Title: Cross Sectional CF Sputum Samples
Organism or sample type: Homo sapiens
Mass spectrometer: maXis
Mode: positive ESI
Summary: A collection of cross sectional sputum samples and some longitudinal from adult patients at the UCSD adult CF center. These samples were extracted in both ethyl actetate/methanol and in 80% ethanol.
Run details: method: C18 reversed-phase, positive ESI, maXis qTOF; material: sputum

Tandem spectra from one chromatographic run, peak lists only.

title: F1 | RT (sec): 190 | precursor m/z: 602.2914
m/z Intensity
101.0738 19.7
155.0817 15.1
187.1439 14.3
200.1334 16.3
201.1223 23.9
203.1001 14.1
205.0807 23.1
215.1374 27.7
217.0987 16.3
219.1322 15.6
229.1172 13.4
229.1579 12.7
243.1320 15.3
257.1607 14.1
273.1693 12.6
279.1378 13.7
313.1497 14.3
330.1872 13.6
335.6690 18.1
338.2280 14.1
344.1825 28.6
344.6909 16.0
357.1037 11.6
392.1943 14.0
415.2474 13.3
427.2048 13.7
428.1759 15.9
436.7349 16.9
500.1982 15.9
517.2211 14.1
590.3013 100.0
591.3027 21.9
599.3459 15.6
599.3850 22.9
599.7242 12.3
600.3963 63.3

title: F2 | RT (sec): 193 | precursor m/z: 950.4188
m/z Intensity
102.0689 10.0
111.0507 10.0
186.0888 19.8
189.0836 10.2
204.0889 11.2
219.1067 12.1
226.8989 10.4
273.1186 18.8
288.1341 11.5
303.1688 10.6
327.8852 10.6
331.1320 13.3
360.1962 13.7
366.1610 10.0
430.1921 14.6
448.2213 10.4
463.2685 11.6
486.1927 15.7
489.1986 24.3
490.2022 10.9
498.3083 17.0
499.2709 10.0
603.3047 11.5
621.3663 13.1
629.2781 10.9
684.1745 11.2
715.3345 10.4
730.3096 12.8
776.3228 24.3
800.3544 10.6
818.3581 18.7
932.3998 13.3
933.3565 17.0
933.4085 15.8
947.5054 12.5
950.4183 100.0

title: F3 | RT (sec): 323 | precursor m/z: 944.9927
m/z Intensity
137.0315 77.9
185.1682 37.2
187.1100 100.0
199.1451 62.0
215.1440 46.9
218.1430 53.1
228.0806 37.2
245.1403 38.9
265.1309 49.6
275.1776 38.9
289.0158 41.6
308.1566 46.9
357.1719 59.3
386.2129 50.5
421.2218 56.6
424.3773 39.8
433.7614 39.8
442.2709 52.2
463.8942 44.3
546.3259 39.8
559.3898 41.6
574.3265 49.6
596.7267 42.5
664.5904 44.3
670.6101 40.7
694.3683 43.4
723.4241 53.1
759.4056 44.3
781.8206 45.1
792.8593 43.4
825.1713 38.9
858.6295 38.1
874.4701 53.1
877.7946 54.9
904.6893 42.5
944.9881 84.1

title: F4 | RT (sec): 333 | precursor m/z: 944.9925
m/z Intensity
120.0779 41.2
126.0916 35.3
135.0052 34.7
212.1077 30.1
221.1273 46.4
226.9561 29.4
229.1536 30.1
289.2963 29.4
321.1676 29.4
364.2279 33.3
418.0291 34.7
482.8236 24.2
500.2448 30.1
517.8933 23.5
546.3026 29.4
547.0927 23.5
572.8267 33.3
577.3316 24.2
606.1060 26.2
617.6368 29.4
630.9528 32.7
636.1165 23.5
663.8268 28.1
667.3347 32.7
689.4163 43.2
690.7166 35.3
742.9734 34.0
768.5372 36.0
779.2101 41.8
813.7728 29.4
846.6601 40.5
886.2130 26.2
900.2519 23.5
901.5765 25.5
942.1185 41.8
944.9924 100.0

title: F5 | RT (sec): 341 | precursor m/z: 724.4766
m/z Intensity
120.0801 4.9
129.1005 5.7
175.0369 4.9
184.0715 4.6
187.1154 5.1
187.1508 5.0
213.0874 4.9
214.1537 4.6
234.1183 6.5
234.9067 4.7
244.0893 5.3
251.1083 5.1
260.8047 5.9
280.0862 5.5
288.2911 4.8
295.1684 4.9
308.3100 4.9
332.9553 4.9
337.0944 5.1
358.8214 4.6
372.7296 4.6
383.3117 4.7
400.2376 5.3
407.1955 4.8
413.2751 4.6
437.1920 100.0
437.2687 10.5
438.1971 40.3
439.2023 5.9
440.1980 4.8
501.0276 5.6
566.9943 5.6
578.3685 4.8
644.0577 7.7
644.3857 4.9
671.4492 5.3

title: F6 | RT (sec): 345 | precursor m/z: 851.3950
m/z Intensity
85.0250 15.2
120.0822 13.9
176.0667 15.7
177.0863 13.6
203.1046 25.9
215.1409 13.0
219.1511 12.3
266.1157 10.2
272.0405 10.0
312.9065 13.0
337.0959 10.0
425.0776 10.5
429.7916 15.5
432.4373 17.5
433.1735 10.2
436.1188 16.4
437.0339 15.5
437.1914 100.0
438.1978 39.6
439.2061 10.7
447.7962 12.3
462.9910 10.7
476.6799 12.0
500.2047 10.5
558.8019 13.9
561.7616 10.0
595.8186 16.4
664.2262 11.8
709.0225 10.0
728.8392 10.2
730.8478 18.4
756.7179 13.6
801.3841 11.1
808.0131 19.5
808.6656 13.6
809.0118 11.6

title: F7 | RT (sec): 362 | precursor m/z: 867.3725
m/z Intensity
129.0981 3.5
179.0650 3.5
187.1396 5.0
188.1553 3.9
200.1334 2.7
201.0822 4.6
214.0167 3.1
216.1186 2.9
275.2991 4.2
276.1313 2.8
326.2530 2.9
336.0415 3.1
337.3510 2.7
349.1099 2.8
393.3038 3.2
400.2172 3.8
437.1935 14.0
438.2102 2.9
439.2470 2.9
451.1842 4.6
453.1656 100.0
453.2767 3.1
453.3651 3.3
454.1694 37.4
455.1697 11.4
455.2681 3.0
470.7649 3.2
487.2535 3.9
534.2606 3.1
603.2121 3.2
604.6085 3.2
726.8755 3.4
766.9884 3.0
771.0457 2.7
776.4314 3.5
864.4921 3.0

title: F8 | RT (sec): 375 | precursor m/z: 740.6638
m/z Intensity
120.0821 6.9
130.0522 7.2
135.0005 6.8
143.1148 15.6
147.0762 15.5
155.1090 9.2
161.0900 7.4
171.1114 6.9
184.0720 20.7
212.1011 14.0
226.0853 6.7
229.1112 7.7
230.1083 6.7
234.1333 7.7
235.0924 6.7
244.1108 10.7
255.1628 9.2
264.2703 6.7
311.1225 11.5
325.2605 8.8
340.1758 6.8
341.1447 14.6
342.1622 7.8
358.1703 60.4
359.1736 9.6
360.1814 9.3
368.2258 6.7
385.0179 9.3
387.2092 7.2
403.1841 7.9
437.1931 100.0
438.2009 11.5
439.1962 8.7
474.2612 15.4
476.1936 6.8
564.8214 9.7

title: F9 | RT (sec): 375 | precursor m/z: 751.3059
m/z Intensity
93.0435 9.3
110.0704 9.1
130.0689 10.2
136.9639 10.4
169.1305 8.8
184.0722 23.0
199.1785 9.1
214.1593 8.6
215.1087 10.7
221.0384 9.7
223.1447 10.9
242.1364 10.2
244.1077 9.7
261.2253 9.9
285.2831 10.6
303.1220 8.6
312.1507 9.3
327.2342 11.0
337.1049 42.4
338.1097 15.7
338.2992 15.4
342.0225 10.7
355.2505 8.6
364.2959 15.1
377.1906 10.6
399.8357 8.9
419.2245 9.3
427.0962 9.1
436.8175 8.9
437.1934 100.0
438.1965 52.3
439.2121 14.5
528.2723 9.6
602.3331 8.9
615.8589 10.7
623.4001 8.8

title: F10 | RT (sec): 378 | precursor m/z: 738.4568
m/z Intensity
104.1054 4.6
111.0801 4.7
121.0863 4.4
132.0762 4.6
139.8309 4.5
143.1183 7.8
159.0902 5.0
160.0906 4.6
198.1055 4.4
213.1059 5.8
216.1129 7.3
217.1105 4.9
227.0667 5.4
244.1063 5.6
259.1123 6.3
311.1263 4.4
323.2152 4.4
324.2508 9.2
325.1554 5.6
341.1447 8.6
358.1733 11.6
429.9727 4.5
437.1928 100.0
437.2689 8.5
437.3745 4.4
438.1970 45.9
439.1989 6.1
440.1881 6.7
448.1830 4.7
451.2542 5.3
471.2631 6.4
476.2674 4.8
596.3036 4.6
629.1061 4.7
669.0453 5.1
682.3752 4.7

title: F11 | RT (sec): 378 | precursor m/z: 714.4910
m/z Intensity
135.0744 4.2
146.8948 5.8
184.0686 4.4
185.9180 4.5
189.0837 4.2
197.1916 5.8
211.2068 5.4
230.1414 5.2
252.2653 6.5
265.2471 5.4
278.1398 4.4
282.2784 100.0
283.1938 5.4
283.2804 18.9
299.3560 4.2
300.2932 18.6
303.3247 7.2
308.8650 4.3
352.8567 4.3
366.9376 4.2
368.0237 4.2
381.2242 5.3
415.2143 4.4
417.1757 4.6
427.0510 4.2
431.0864 4.7
437.1936 10.7
437.2331 4.3
457.2313 7.2
474.2652 4.3
564.1904 4.8
617.1719 4.5
619.0154 4.2
622.4972 5.7
623.1074 4.5
638.2787 4.4

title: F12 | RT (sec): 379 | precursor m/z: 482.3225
m/z Intensity
86.0969 8.7
87.9812 10.9
98.9837 6.5
104.1054 17.7
117.0497 7.3
117.9202 7.3
135.0051 5.9
135.1212 8.4
163.0158 8.1
166.0655 5.0
169.0659 9.1
184.0730 100.0
184.1037 10.2
185.0761 6.9
195.1396 5.3
215.0563 6.2
254.8835 7.0
258.1139 8.0
287.1194 8.4
295.2160 6.5
299.2463 6.9
307.2113 8.7
309.0293 4.9
311.1155 5.5
311.2570 16.0
312.2560 6.2
312.2878 8.0
316.3265 7.9
332.0271 7.2
338.2785 7.6
340.2969 5.0
359.1429 6.2
383.2180 6.3
423.1656 6.6
423.1983 6.0
465.3077 6.5

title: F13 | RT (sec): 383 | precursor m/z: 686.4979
m/z Intensity
120.0800 8.6
136.0813 11.5
140.0662 8.6
200.0971 8.4
213.2209 7.5
215.0418 8.1
219.1305 8.7
221.1332 10.3
253.1094 8.9
269.1205 9.2
272.0995 7.2
272.1684 8.2
272.2928 100.0
273.2974 27.5
273.9949 7.6
303.1311 6.7
311.1332 6.7
322.2764 7.3
361.1387 7.9
395.1435 8.7
437.1880 12.0
438.1983 7.6
468.3101 10.3
495.2066 7.9
511.1206 9.0
529.1000 7.2
532.3607 7.5
538.2201 7.8
542.3212 7.0
557.2429 7.0
566.0952 7.3
570.2507 8.1
588.2317 7.5
617.1871 7.9
628.4136 6.8
656.1815 9.2

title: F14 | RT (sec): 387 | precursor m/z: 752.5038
m/z Intensity
133.0926 3.6
135.0038 3.7
157.1085 3.3
159.0906 3.3
164.0098 3.5
167.9821 3.2
207.0286 3.5
230.9324 4.5
266.3038 3.3
283.1352 4.2
336.1149 3.5
337.1042 15.4
338.1074 6.3
338.3003 55.8
339.1196 4.1
339.2088 3.3
339.3021 15.8
340.2861 3.7
340.3103 3.4
357.1980 3.3
372.1503 3.3
389.3069 3.2
390.2981 3.6
437.1926 100.0
437.9986 3.6
438.1951 36.7
438.2649 3.7
439.2001 8.1
440.2008 5.0
488.2375 4.4
550.1703 3.6
559.3096 3.5
603.3342 3.9
629.2562 3.4
629.5305 3.3
740.4717 3.6

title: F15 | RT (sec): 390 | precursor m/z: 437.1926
m/z Intensity
113.0689 15.0
119.0801 11.1
134.0714 9.8
151.0143 9.8
155.0076 5.6
176.0749 10.2
178.9429 13.0
193.0957 12.1
207.8044 7.8
211.0523 12.6
211.1014 9.8
238.9333 7.6
239.1638 10.0
259.0890 12.1
260.0893 9.5
264.2741 19.5
265.2732 11.3
272.2931 10.0
279.2285 10.0
282.2654 12.6
303.1239 13.9
303.1692 11.7
310.0402 10.6
321.1497 13.7
333.1004 6.9
339.1100 6.7
357.2206 6.9
363.2194 11.1
363.2573 8.9
395.1001 10.8
412.9438 8.7
418.2810 16.1
419.1841 6.7
420.1655 7.2
435.1741 11.5
437.1903 100.0

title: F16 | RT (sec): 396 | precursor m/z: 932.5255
m/z Intensity
182.8761 4.2
183.8128 5.3
184.0733 7.8
247.1114 5.4
248.1500 4.5
308.2196 4.2
338.1007 4.1
340.4111 4.0
341.3140 4.5
388.6665 4.0
397.1500 4.1
437.1968 10.1
458.1239 4.7
459.2484 23.9
460.2508 5.8
487.5224 4.1
492.7684 4.1
496.3481 7.1
517.9617 5.8
518.0748 3.8
518.3210 100.0
518.4410 4.6
518.9208 8.3
519.3271 33.8
519.4000 8.7
520.3319 6.6
536.2211 5.4
566.3040 3.8
568.3400 5.1
624.3745 4.5
646.3104 4.1
684.0825 4.5
730.6391 4.5
755.1392 4.0
805.1937 4.5
920.9478 3.9

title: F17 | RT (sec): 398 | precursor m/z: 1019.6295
m/z Intensity
152.0029 7.8
184.0737 46.3
186.0782 7.4
239.1517 6.3
313.2654 7.7
314.0540 8.1
339.2921 9.4
405.2764 8.7
417.1436 8.1
454.2726 6.8
476.2746 6.8
479.3531 7.4
481.2488 6.9
496.3383 100.0
496.4527 8.1
497.3466 34.5
498.3515 19.7
518.3217 18.9
518.3958 8.2
519.3379 20.9
520.3447 9.1
524.3009 14.1
547.3021 6.3
567.9037 6.1
568.2557 18.7
569.2684 6.5
574.5600 8.5
582.1948 8.4
628.3293 6.8
649.2039 9.7
657.2772 6.1
660.1700 6.9
660.2773 7.4
708.1550 6.8
930.5399 6.4
1016.6367 9.3

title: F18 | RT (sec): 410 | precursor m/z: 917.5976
m/z Intensity
199.1953 2.7
266.2854 3.7
284.2956 12.4
306.2816 2.9
318.0258 3.1
339.2894 40.3
340.2889 13.8
341.2949 3.3
360.1719 3.2
370.9621 2.7
406.0446 2.7
419.2546 6.6
420.2843 5.0
421.2171 2.8
438.2198 3.0
438.2974 68.9
439.2991 18.6
440.3062 6.7
442.3015 3.0
460.2814 3.0
462.2973 27.0
463.3024 8.2
480.3074 100.0
480.3887 6.8
481.3095 29.2
482.2628 13.3
482.3140 7.2
482.3622 7.3
483.0135 2.8
483.2638 5.2
483.3648 3.6
484.3115 3.0
534.7388 3.1
544.3270 3.8
544.3539 3.3
545.3325 4.3

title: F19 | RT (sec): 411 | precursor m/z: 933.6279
m/z Intensity
104.1087 14.9
184.0718 9.8
185.0750 7.3
218.1398 7.9
276.9542 8.3
278.0569 10.7
282.0456 9.7
284.3002 6.4
313.2967 7.2
329.6876 8.1
417.2243 7.9
422.2132 7.0
438.3055 6.4
450.4584 8.8
461.2915 13.9
478.3275 8.3
480.3040 7.0
486.2807 8.9
491.1757 9.2
495.7018 6.4
496.3396 100.0
496.7247 6.9
497.3398 45.8
497.5048 7.5
498.2944 9.7
498.3442 13.0
502.2864 10.0
504.3476 6.4
518.3715 7.9
522.3524 6.7
544.3335 11.1
545.3386 10.2
547.3199 8.9
674.3776 7.3
742.5880 8.1
789.5591 6.9

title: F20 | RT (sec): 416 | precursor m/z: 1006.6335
m/z Intensity
60.9652 3.6
104.1082 5.3
106.1171 3.8
143.0820 3.2
184.0754 6.4
219.1926 2.9
258.1096 3.0
339.2901 5.7
361.1088 4.1
463.3037 3.1
480.0064 3.8
480.3242 3.0
481.3159 3.6
487.3160 3.4
496.3372 3.5
502.2945 3.4
503.3244 3.0
505.3447 3.8
522.3551 100.0
522.4427 4.3
522.4874 3.5
523.3615 23.4
524.3013 3.2
524.3600 5.3
525.3029 3.8
529.2525 6.7
544.3405 10.4
544.4506 3.5
544.8264 3.1
545.3367 9.9
568.2640 3.0
572.4180 3.0
760.2333 3.1
807.5814 3.6
871.5571 3.3
1003.7057 3.1

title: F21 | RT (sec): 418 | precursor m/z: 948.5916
m/z Intensity
104.1063 4.1
142.0265 5.2
173.0097 4.5
310.3071 9.2
331.9729 5.1
339.2856 4.7
390.2665 8.2
420.2795 4.4
438.2988 7.1
443.2489 14.6
446.3084 12.2
447.3072 8.1
448.3156 5.2
460.2869 4.5
464.3122 100.0
464.3860 7.0
465.3143 25.0
466.3203 13.1
466.3696 4.8
468.3018 6.6
480.3405 6.0
480.3891 4.5
481.3452 6.0
482.2678 6.6
482.3768 7.1
483.2909 4.8
485.2667 4.2
486.2928 39.7
486.3723 8.3
487.3020 13.2
488.3116 11.0
507.2722 12.0
508.2744 9.9
508.3951 4.2
532.3146 4.7
544.3307 6.9

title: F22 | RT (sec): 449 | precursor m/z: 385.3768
m/z Intensity
70.0350 8.5
95.0851 8.7
96.0919 13.7
102.9222 11.2
117.0668 8.5
121.0993 10.4
156.1356 10.1
164.0733 7.4
167.0403 9.5
176.1403 10.6
184.1743 8.0
193.1314 6.6
196.0932 5.7
228.1253 8.3
251.1710 9.5
260.1563 11.4
323.2260 5.7
324.3239 100.0
325.1516 9.1
325.3255 36.1
326.3320 9.1
327.3311 9.3
366.3706 7.4
367.3755 16.5
372.1345 9.1

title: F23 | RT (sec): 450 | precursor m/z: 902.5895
m/z Intensity
59.0465 9.1
93.0741 14.2
104.1074 8.8
126.0535 8.2
155.0049 8.9
172.0513 7.6
173.0174 7.2
195.0062 7.5
267.1736 8.2
294.3126 6.6
295.3114 7.3
312.3183 18.6
313.3704 9.6
359.7682 10.1
365.2791 6.6
375.2394 7.2
448.3207 18.3
449.3382 8.5
466.3257 100.0
467.3317 41.4
468.3347 13.5
488.3131 27.9
510.2801 7.3
545.2708 7.6
546.3575 12.6
547.3383 7.3
570.2690 7.9
572.3506 11.0
614.2268 8.6
628.5524 7.5
630.5575 7.5
674.3463 6.7
693.3879 8.0
742.4576 7.5
768.5967 7.5
770.4496 7.8

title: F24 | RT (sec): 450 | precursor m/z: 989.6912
m/z Intensity
198.0885 7.2
312.3191 9.6
367.3069 6.4
376.2528 7.2
399.9150 9.5
427.2603 6.8
443.2515 8.1
443.3478 8.5
449.3788 9.0
466.3251 15.1
467.3340 12.6
488.3192 10.0
489.3060 16.7
490.3238 11.0
507.3429 8.9
510.2913 13.4
513.2885 6.5
519.4861 6.8
521.3409 8.1
524.3696 100.0
525.3709 49.9
526.2795 11.7
526.3758 7.1
530.4857 7.2
546.3482 11.7
550.3862 8.3
552.3820 7.6
630.2531 6.4
732.4869 7.6
769.4181 7.6
787.5715 7.6
845.6180 6.5
930.5140 6.5
934.4597 7.6
987.3254 7.1
987.5565 7.5

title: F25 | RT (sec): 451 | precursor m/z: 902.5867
m/z Intensity
155.0115 10.6
155.1165 6.8
184.0687 6.6
184.1037 6.7
187.1534 6.6
216.0632 5.5
286.9409 7.3
294.3128 12.9
304.3089 7.0
313.3249 5.0
314.3356 5.8
317.0623 7.0
339.2808 5.4
341.3088 5.3
393.2962 5.1
426.3079 5.4
448.3243 16.8
465.8911 5.4
466.3270 100.0
467.3341 27.9
468.3422 8.7
470.0193 5.5
470.0754 5.4
488.3004 13.6
490.3415 6.0
510.2875 5.7
511.2912 7.0
514.2441 4.9
572.2079 5.7
572.3934 6.7
627.5391 6.7
730.1115 5.5
784.5792 5.9
810.4469 6.0
821.5256 7.0
900.5295 5.7

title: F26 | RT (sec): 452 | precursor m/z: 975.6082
m/z Intensity
312.3369 6.0
337.3367 3.8
339.6518 4.0
341.3134 5.7
367.3252 4.3
368.3152 3.9
370.3384 5.2
428.3297 3.9
432.3958 4.2
445.2583 4.4
448.3127 5.3
449.2392 12.4
449.3243 4.3
466.3239 23.1
467.3266 4.3
468.3487 3.8
488.3143 4.4
489.3260 5.3
491.3129 4.2
504.2942 3.9
508.3369 5.2
509.9706 5.2
510.2912 100.0
511.0146 4.6
511.2956 18.6
512.3003 13.4
513.2910 4.0
525.3626 5.3
546.3486 4.7
725.3227 5.0
793.5975 4.3
808.5917 4.4
831.6587 4.7
867.5054 3.8
971.6235 5.0
973.7315 4.3

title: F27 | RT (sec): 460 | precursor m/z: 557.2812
m/z Intensity
71.0569 11.6
107.0528 17.1
116.0754 15.1
122.0749 12.7
133.0835 8.4
142.9464 8.2
154.9408 11.1
164.8944 19.3
176.9462 11.8
198.9735 100.0
199.0188 13.5
200.9798 15.6
233.0185 12.4
238.1198 11.8
244.8664 9.1
247.0924 8.4
248.0965 12.7
261.2191 10.0
270.2827 9.8
270.3202 8.4
305.3190 9.6
324.3246 13.8
355.2808 8.7
379.1702 10.7
403.2379 8.9
465.2308 52.9
466.2369 36.2
467.3084 8.7
469.9205 9.6
477.2618 9.8
480.2325 12.4
483.2343 12.9
498.2904 11.8
502.1941 11.3
535.2451 8.7
557.2863 29.6

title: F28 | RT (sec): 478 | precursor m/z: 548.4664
m/z Intensity
82.1067 6.8
86.0620 8.3
88.0770 15.1
89.0829 7.1
104.1015 7.5
115.0774 8.5
132.1038 6.8
133.0629 10.4
163.0033 7.6
163.1455 9.7
184.0758 7.0
197.9910 7.2
203.1371 7.5
206.0887 7.2
219.1750 75.8
220.1783 21.7
221.1788 7.0
225.0913 6.8
238.0954 6.8
250.8912 7.6
262.9506 7.5
270.2786 95.8
271.2805 13.5
279.1589 7.0
284.3307 7.5
288.3139 9.3
289.2795 7.5
305.2080 12.6
306.2159 8.9
314.7908 9.7
366.2581 9.3
377.2683 7.1
401.2646 7.6
402.1650 7.4
490.3793 7.0
548.4666 100.0

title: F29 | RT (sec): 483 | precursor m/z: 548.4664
m/z Intensity
51.8977 4.8
61.9173 4.3
87.0422 5.5
101.0614 5.5
102.0932 5.0
110.1040 3.8
119.0831 4.1
120.0801 5.3
120.9618 3.8
126.8361 3.8
134.0438 3.9
142.1324 4.3
167.9797 4.7
203.1372 4.3
211.1564 4.5
216.9205 4.1
218.7954 3.8
219.0571 5.7
219.1727 51.1
220.1755 18.8
226.2620 4.5
236.0355 4.8
243.9559 4.7
252.0670 4.8
259.1620 10.9
260.1120 4.0
263.1860 4.7
264.8624 3.9
270.2779 100.0
270.3242 9.6
271.2787 28.3
272.2911 4.3
288.2916 6.7
294.9842 4.8
492.4082 10.1
548.4670 47.7

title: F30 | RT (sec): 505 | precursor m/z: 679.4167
m/z Intensity
140.0640 6.2
161.1080 6.4
175.0791 6.0
179.1080 5.6
184.0758 13.0
210.1149 5.2
259.0743 6.4
259.9838 6.3
261.1068 6.0
267.1254 5.0
286.1371 6.9
300.8204 7.2
321.2356 5.9
323.1858 5.6
324.8119 5.1
325.1954 8.7
327.2239 5.8
349.2128 40.5
350.2114 12.5
351.2192 8.0
353.2676 12.9
374.2243 5.5
380.2552 6.0
416.1959 6.0
419.5061 5.4
434.1840 6.4
471.2232 5.0
487.4301 5.0
495.4052 9.7
495.4417 6.0
495.5036 7.4
503.2819 6.0
564.3483 6.6
667.2120 5.9
670.5950 6.0
679.4170 100.0

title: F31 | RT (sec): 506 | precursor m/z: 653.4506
m/z Intensity
89.0117 9.1
138.0551 6.6
149.0670 9.4
163.1100 6.7
167.9772 5.7
168.1112 8.5
181.1651 7.3
190.8485 6.5
203.0920 8.8
206.0489 5.7
219.1757 5.9
249.1814 7.8
259.1696 6.2
267.1247 25.8
300.2002 5.7
304.1672 8.1
309.1277 6.5
323.1823 27.6
326.2072 6.8
331.1284 5.7
346.1561 6.0
347.2487 8.8
349.2106 100.0
350.2144 27.8
351.2241 7.4
366.1360 6.2
392.2607 6.6
415.1798 14.9
415.2420 6.0
433.1679 6.0
467.1758 6.0
471.2304 16.4
527.3033 11.2
528.2993 6.2
616.1710 6.6
640.3458 6.9

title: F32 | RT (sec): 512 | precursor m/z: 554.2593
m/z Intensity
111.0467 7.2
119.0867 14.7
120.0867 16.6
138.0643 8.2
164.9405 5.7
173.0230 8.2
186.1379 6.1
195.0760 9.7
229.0809 7.3
241.0954 9.8
264.2739 7.2
275.8045 5.7
285.1050 12.3
288.2425 9.1
312.3268 7.6
328.2459 7.3
335.2082 6.5
349.2183 10.0
379.2633 5.8
381.1937 6.2
396.9834 5.5
419.1193 7.7
419.1824 46.0
420.1800 16.6
481.2483 6.8
482.2256 8.3
497.1420 6.9
497.2706 8.2
498.2862 6.4
504.3439 6.9
512.8392 7.5
549.0569 5.7
551.7011 5.9
551.7385 6.2
552.4952 6.9
554.2587 100.0

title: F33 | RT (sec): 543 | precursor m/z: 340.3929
m/z Intensity
103.0374 11.2
140.9878 10.6
143.0274 10.4
163.0720 14.6
170.1743 5.9
214.0957 6.4
215.1296 7.4
219.0661 8.7
228.1048 5.5
236.2586 5.7
237.1119 10.4
239.0904 6.8
262.0940 5.3
275.1283 11.2
280.1131 6.6
281.1488 11.7
296.1536 11.7
297.1541 20.1
303.3322 7.0
306.3135 8.3
322.2019 9.7
322.3768 5.5
324.3250 8.3
333.8958 7.6
338.1775 9.3
338.3420 9.5
340.3944 100.0

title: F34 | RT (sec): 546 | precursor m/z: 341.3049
m/z Intensity
89.0643 67.1
113.0691 56.2
116.1055 75.4
131.0641 93.1
159.0683 85.0
175.9852 31.5
239.1058 56.2
265.1441 49.3
268.0784 65.8
296.1566 67.1
297.1471 72.6
298.7726 58.9
303.3012 53.4
339.1947 60.3
341.3028 100.0

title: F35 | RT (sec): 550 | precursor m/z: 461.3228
m/z Intensity
97.0375 11.9
99.0412 8.1
104.0487 9.7
132.0947 7.1
137.0618 11.1
150.9924 12.7
155.0126 5.7
165.1728 6.3
166.0964 7.7
184.8978 6.7
184.9951 8.9
195.1037 7.7
206.9857 6.9
216.1014 13.3
226.1722 10.7
226.1991 5.3
227.9905 7.7
233.0064 6.9
286.0899 9.7
294.1721 12.1
337.1253 11.5
338.1809 9.5
341.2990 11.1
342.2950 10.1
343.8783 8.3
345.4209 10.5
352.3195 8.1
360.1837 11.9
387.1237 13.9
398.2081 6.1
418.3138 7.3
421.2013 6.1
424.1930 11.1
459.1922 7.7
461.3210 100.0

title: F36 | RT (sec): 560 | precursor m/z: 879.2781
m/z Intensity
86.0981 1.4
116.0541 1.9
128.1434 1.3
146.9812 1.7
147.1045 1.1
172.1159 5.5
184.0727 9.9
286.0336 2.6
288.0356 1.4
305.9777 1.5
311.6839 1.2
390.8676 1.1
404.2803 1.2
404.3682 1.3
423.9717 1.0
431.1567 2.0
438.9850 1.0
470.9365 1.0
471.1035 100.0
472.1051 24.5
473.1019 53.6
474.1047 12.3
475.1010 7.4
571.4713 1.1
673.6555 1.2
749.5004 1.2
768.5938 1.0
808.5722 1.3
810.5917 2.2
872.4249 1.1
877.6973 1.3

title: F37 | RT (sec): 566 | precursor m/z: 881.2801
m/z Intensity
95.0854 7.1
146.9807 10.8
184.0738 40.4
267.9995 6.7
286.0298 8.4
288.0353 11.2
303.9872 10.4
305.9851 14.5
315.2852 6.4
337.1696 7.5
447.9697 6.9
471.1045 100.0
471.1692 8.7
472.1073 27.4
473.1042 42.3
474.1057 30.5
474.1540 6.7
475.0977 8.6
476.0995 8.4
509.1372 7.3
603.5347 15.9
605.5483 10.6
742.5624 8.0
754.5556 10.3
780.8828 6.5
794.6108 6.6
808.5795 9.0
810.6017 8.4
811.6105 6.7
821.5618 6.5
845.5573 6.9
877.0952 6.5
877.3813 12.0
877.4159 18.0
878.7023 9.0
879.7120 7.2

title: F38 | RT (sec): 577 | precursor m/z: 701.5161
m/z Intensity
125.1316 9.6
133.0676 17.9
133.0882 10.6
138.1088 13.1
149.9416 9.2
159.0307 13.7
177.0914 14.7
184.0708 25.9
195.1012 15.5
221.2222 13.1
231.1654 9.2
234.2342 9.0
251.1307 12.0
269.8682 12.7
282.2733 9.0
300.2864 9.0
319.1406 13.5
337.2764 12.0
339.2915 14.5
367.2622 10.4
369.2573 11.2
385.3348 9.0
415.3879 10.2
417.2699 10.4
424.1771 9.0
468.4141 10.6
489.3810 10.8
558.4128 15.7
586.9681 9.2
589.4365 11.0
635.1901 9.6
645.3127 13.7
650.1216 14.3
656.4677 10.4
671.5020 18.3
701.5171 100.0

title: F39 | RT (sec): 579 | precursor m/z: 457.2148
m/z Intensity
77.0412 7.0
95.0854 6.4
124.9404 6.8
132.0446 7.5
133.9865 5.3
142.0663 4.5
147.0638 6.1
157.0739 5.0
160.0325 4.9
169.0146 4.9
171.0754 5.3
181.0609 5.1
192.0809 5.1
196.0882 4.8
203.0784 5.0
207.0861 4.5
217.0876 5.8
219.0918 11.2
220.0913 5.2
221.0833 6.0
230.0881 5.0
232.1306 5.3
246.1024 100.0
247.1063 23.5
248.8110 4.2
251.0867 5.9
255.2301 5.1
263.2604 6.1
309.1139 4.6
311.1380 5.0
341.3032 4.2
351.1531 6.2
377.2379 5.3
417.2255 4.7
441.1966 6.0
455.3312 4.9

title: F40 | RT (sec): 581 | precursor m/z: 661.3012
m/z Intensity
87.0441 17.1
130.0851 13.7
133.0630 14.2
168.1215 17.3
177.0908 10.8
177.1096 14.8
177.1342 11.7
178.0927 11.2
184.0723 79.8
193.0408 13.7
214.1626 13.5
223.0533 16.4
249.0966 13.9
259.0616 12.1
271.1400 13.7
279.1139 17.1
296.8891 10.6
335.1768 15.5
433.0210 10.3
453.1207 12.4
477.8010 13.3
482.3744 12.4
495.2427 12.8
496.2696 11.9
499.4809 12.8
509.1934 39.1
510.1841 18.0
565.2518 14.6
621.3156 27.0
622.3000 14.4
643.2955 100.0
643.4481 11.5
644.2931 26.1
647.6554 10.8
658.3636 12.4
659.2664 13.7
